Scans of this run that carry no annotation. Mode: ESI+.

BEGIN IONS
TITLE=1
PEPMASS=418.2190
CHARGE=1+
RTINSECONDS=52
135.0804 4
121.0923 19
120.0890 70
119.0857 100
END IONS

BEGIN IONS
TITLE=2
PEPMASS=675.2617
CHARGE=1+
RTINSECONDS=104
675.2606 100
398.1575 3
355.0142 3
313.8759 2
184.0736 31
124.9999 4
86.0971 2
57.0265 2
END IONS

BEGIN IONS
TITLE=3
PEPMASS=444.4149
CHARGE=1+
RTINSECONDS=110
409.2915 7
59.0611 100
END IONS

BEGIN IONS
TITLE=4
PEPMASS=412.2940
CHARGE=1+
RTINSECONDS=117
412.2952 29
377.3216 17
376.3182 100
59.0612 12
END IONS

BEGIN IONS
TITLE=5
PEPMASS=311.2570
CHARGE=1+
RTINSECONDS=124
311.2565 73
279.2320 36
123.1169 17
121.1013 15
109.1015 30
103.0759 53
95.0859 57
93.0704 16
83.0862 20
81.0705 71
69.0706 100
67.0549 50
59.0499 21
55.0551 16
END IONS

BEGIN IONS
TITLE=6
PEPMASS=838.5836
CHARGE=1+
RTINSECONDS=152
838.5772 10
184.0732 100
124.9999 8
86.0969 17
END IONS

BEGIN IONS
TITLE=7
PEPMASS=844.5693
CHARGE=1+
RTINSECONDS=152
844.5610 21
785.4992 6
662.5029 5
661.5007 22
185.0773 4
184.0733 100
125.0000 8
86.0969 27
END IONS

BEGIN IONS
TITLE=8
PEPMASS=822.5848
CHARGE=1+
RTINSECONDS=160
822.5845 11
184.0733 100
125.0000 9
86.0970 18
END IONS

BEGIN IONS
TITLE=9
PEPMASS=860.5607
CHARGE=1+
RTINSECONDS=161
860.5536 52
801.4754 13
713.4014 4
678.4812 9
677.4764 26
589.4064 15
337.2337 5
185.0771 5
184.0733 100
146.9817 27
124.9999 10
86.0970 46
71.0738 5
END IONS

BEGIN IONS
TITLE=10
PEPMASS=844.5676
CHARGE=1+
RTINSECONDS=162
844.5658 54
786.4968 4
785.4930 16
662.5042 15
661.5004 67
185.0768 6
184.0733 100
146.9817 7
124.9999 10
86.0970 40
71.0736 4
END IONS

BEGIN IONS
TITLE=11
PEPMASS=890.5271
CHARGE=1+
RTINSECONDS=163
890.5283 13
185.0768 6
184.0733 100
125.0000 9
86.0970 21
END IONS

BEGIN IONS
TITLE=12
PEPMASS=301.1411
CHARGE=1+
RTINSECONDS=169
301.1412 100
277.3474 2
182.0853 2
164.9194 2
110.9914 2
106.0655 4
104.0835 2
102.0919 5
90.9774 2
85.1015 2
74.0970 3
59.0611 3
51.9159 2
END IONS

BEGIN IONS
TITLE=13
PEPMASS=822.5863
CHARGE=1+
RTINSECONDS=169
822.5834 12
184.0733 100
124.9999 9
86.0970 17
END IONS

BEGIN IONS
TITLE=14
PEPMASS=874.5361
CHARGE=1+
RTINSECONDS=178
874.5453 5
185.0766 6
184.0733 100
125.0000 10
86.0970 21
END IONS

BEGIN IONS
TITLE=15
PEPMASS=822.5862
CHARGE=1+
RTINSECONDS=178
822.5856 10
184.0733 100
125.0000 8
86.0970 18
END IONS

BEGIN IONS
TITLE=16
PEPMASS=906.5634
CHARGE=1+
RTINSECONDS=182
906.5701 9
185.0770 6
184.0732 100
124.9999 12
86.0969 21
END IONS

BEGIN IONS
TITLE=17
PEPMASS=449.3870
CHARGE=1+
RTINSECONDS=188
404.3289 8
368.3521 14
336.3258 16
149.0234 4
59.0612 100
END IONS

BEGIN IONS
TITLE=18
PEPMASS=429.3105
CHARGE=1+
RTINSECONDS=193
429.3118 23
392.3402 16
391.3374 61
390.3340 100
376.3184 8
END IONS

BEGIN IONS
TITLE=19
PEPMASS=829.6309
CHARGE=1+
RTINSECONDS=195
427.3135 8
426.3106 56
391.3365 8
390.3340 65
376.3188 4
185.0770 5
184.0733 100
125.0000 12
86.0970 20
60.0817 4
END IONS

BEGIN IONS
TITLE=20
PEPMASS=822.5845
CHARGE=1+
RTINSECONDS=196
822.5847 11
185.0770 5
184.0733 100
124.9999 10
86.0970 18
END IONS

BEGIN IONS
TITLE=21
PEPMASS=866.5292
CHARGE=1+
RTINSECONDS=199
866.5359 5
185.0769 5
184.0732 100
124.9999 10
86.0969 21
END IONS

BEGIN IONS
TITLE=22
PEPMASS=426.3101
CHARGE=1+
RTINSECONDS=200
426.3105 36
391.3366 16
390.3340 100
376.3176 5
END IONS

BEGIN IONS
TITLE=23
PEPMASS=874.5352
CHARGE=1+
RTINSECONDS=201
874.5361 10
184.0734 100
125.0000 11
86.0970 18
END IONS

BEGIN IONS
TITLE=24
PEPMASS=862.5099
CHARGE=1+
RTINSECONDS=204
862.5180 11
185.0768 5
184.0733 100
124.9999 10
86.0970 20
END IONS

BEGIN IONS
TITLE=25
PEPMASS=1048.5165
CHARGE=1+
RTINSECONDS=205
1048.5164 22
185.0770 5
184.0732 100
124.9999 14
86.0970 22
END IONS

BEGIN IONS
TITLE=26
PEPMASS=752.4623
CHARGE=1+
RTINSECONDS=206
752.4609 15
184.0733 100
124.9999 11
86.0970 17
END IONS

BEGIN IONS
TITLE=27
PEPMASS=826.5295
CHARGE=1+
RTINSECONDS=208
826.5394 12
643.4910 5
184.0732 100
124.9999 9
86.0970 20
END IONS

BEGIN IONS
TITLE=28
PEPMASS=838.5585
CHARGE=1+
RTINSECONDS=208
838.5565 7
185.0767 7
184.0733 100
124.9999 12
86.0970 21
END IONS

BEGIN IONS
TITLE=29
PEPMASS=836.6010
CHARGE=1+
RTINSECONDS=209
836.6019 10
653.4740 4
184.0733 100
125.0000 10
86.0970 21
60.0815 4
END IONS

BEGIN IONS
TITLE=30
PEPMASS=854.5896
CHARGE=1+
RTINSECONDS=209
185.0768 7
184.0731 100
124.9999 11
86.0969 19
END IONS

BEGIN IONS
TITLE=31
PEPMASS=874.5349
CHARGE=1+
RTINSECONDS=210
874.5360 10
185.0767 4
184.0732 100
124.9999 10
86.0970 21
END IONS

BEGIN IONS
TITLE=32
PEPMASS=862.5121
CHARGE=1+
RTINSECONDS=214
862.5161 13
679.4890 6
184.0732 100
124.9999 10
86.0970 21
END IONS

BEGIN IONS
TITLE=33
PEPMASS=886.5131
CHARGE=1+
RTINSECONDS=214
185.0769 6
184.0732 100
125.0000 10
86.0970 22
END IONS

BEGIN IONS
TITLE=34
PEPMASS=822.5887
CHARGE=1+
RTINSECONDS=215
822.5787 11
219.1740 5
185.0769 4
184.0732 100
124.9999 10
86.0970 22
END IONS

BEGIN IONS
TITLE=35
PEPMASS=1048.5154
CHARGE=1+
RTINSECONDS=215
1048.5149 21
185.0766 5
184.0732 100
124.9999 15
86.0970 23
END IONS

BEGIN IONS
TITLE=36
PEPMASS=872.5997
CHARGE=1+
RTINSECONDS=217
872.6060 16
813.5472 4
690.5377 5
689.5322 18
653.4727 5
185.0771 6
184.0732 100
125.0000 8
86.0970 26
END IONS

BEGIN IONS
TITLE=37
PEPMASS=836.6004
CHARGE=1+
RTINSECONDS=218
836.6058 12
653.4736 5
185.0769 4
184.0733 100
124.9999 10
86.0970 22
END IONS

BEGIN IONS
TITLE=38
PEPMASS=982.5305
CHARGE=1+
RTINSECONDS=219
982.5164 7
946.5494 4
914.5275 5
185.0769 5
184.0733 100
125.0000 13
86.0970 18
END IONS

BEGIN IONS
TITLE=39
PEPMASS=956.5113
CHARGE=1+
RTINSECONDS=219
956.5156 17
185.0769 6
184.0733 100
125.0000 11
86.0970 21
END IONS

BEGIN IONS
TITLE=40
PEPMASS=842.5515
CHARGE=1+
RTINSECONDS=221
842.5611 5
185.0770 7
184.0733 100
125.0000 11
86.0970 19
END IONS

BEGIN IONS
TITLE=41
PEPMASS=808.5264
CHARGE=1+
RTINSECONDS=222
808.5248 11
185.0767 6
184.0733 100
125.0000 9
86.0970 16
END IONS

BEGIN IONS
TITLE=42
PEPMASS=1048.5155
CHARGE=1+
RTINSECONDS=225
1048.5146 25
185.0769 5
184.0733 100
125.0000 14
86.0970 20
END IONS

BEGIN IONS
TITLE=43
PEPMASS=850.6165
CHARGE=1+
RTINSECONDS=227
850.6053 5
184.0733 100
125.0000 10
86.0970 18
END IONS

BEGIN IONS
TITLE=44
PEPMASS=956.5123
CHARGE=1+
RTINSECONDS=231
956.5134 16
185.0768 6
184.0732 100
124.9999 13
86.0970 22
END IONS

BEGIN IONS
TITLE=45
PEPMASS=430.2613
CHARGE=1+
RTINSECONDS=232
430.2611 36
394.2845 9
359.3114 16
358.3076 100
END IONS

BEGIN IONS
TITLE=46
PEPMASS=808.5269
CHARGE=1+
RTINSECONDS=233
757.5571 4
185.0769 14
184.0733 100
125.0000 11
86.0970 17
END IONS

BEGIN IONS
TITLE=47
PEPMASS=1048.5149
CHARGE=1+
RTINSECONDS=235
1048.5131 18
185.0768 6
184.0734 100
124.9999 17
86.0970 24
END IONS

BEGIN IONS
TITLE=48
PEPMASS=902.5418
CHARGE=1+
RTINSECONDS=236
902.5496 9
857.4866 7
369.1816 6
185.0769 6
184.0733 100
181.0260 6
125.0000 10
86.0970 21
END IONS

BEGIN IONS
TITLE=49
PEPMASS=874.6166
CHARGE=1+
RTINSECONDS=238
184.0733 100
125.0000 11
86.0970 20
END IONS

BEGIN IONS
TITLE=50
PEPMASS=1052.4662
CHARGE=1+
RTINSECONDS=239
1052.4669 22
185.0769 6
184.0733 100
124.9999 16
86.0970 24
END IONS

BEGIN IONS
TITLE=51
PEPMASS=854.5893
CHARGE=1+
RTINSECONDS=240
185.0769 5
184.0733 100
124.9999 11
86.0970 21
60.0815 4
END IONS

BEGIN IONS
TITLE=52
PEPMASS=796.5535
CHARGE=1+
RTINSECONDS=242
184.0733 100
125.0000 11
86.0970 19
END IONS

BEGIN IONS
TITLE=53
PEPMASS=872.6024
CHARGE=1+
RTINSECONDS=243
185.0768 4
184.0733 100
125.0000 11
86.0970 20
END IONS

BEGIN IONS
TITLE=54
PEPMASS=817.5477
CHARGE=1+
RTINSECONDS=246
688.3956 6
633.5063 4
219.1741 35
185.0768 8
184.0732 100
179.1064 7
163.1116 23
125.0000 10
86.0970 23
60.0816 4
END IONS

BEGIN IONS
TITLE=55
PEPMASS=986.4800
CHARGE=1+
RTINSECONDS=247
986.4809 8
185.0768 5
184.0733 100
124.9999 13
86.0970 21
END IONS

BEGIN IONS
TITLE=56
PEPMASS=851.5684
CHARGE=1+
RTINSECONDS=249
851.5648 9
185.0768 4
184.0732 100
124.9999 11
86.0970 21
60.0815 4
END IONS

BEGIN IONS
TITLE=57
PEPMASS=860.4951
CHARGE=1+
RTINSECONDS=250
860.5061 4
185.0770 5
184.0732 100
124.9999 10
86.0970 18
END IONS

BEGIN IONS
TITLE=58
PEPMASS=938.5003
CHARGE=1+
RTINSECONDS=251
938.5049 14
185.0768 6
184.0733 100
125.0000 11
86.0970 19
END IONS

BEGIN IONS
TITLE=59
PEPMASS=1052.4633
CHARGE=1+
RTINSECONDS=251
1052.4659 22
185.0765 5
184.0732 100
124.9999 15
86.0969 22
END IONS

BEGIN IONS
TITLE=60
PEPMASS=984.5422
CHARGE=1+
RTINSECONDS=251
984.5458 16
185.0767 6
184.0732 100
124.9999 13
86.0970 21
END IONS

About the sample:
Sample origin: Homo sapiens
Preparation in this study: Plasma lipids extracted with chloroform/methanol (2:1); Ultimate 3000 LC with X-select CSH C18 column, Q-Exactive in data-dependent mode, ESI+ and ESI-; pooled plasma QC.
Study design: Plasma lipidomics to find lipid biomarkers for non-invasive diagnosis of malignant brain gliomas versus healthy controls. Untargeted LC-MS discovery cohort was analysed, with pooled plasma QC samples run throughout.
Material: plasma
Extract: chloroform/methanol (2:1)
Dataset: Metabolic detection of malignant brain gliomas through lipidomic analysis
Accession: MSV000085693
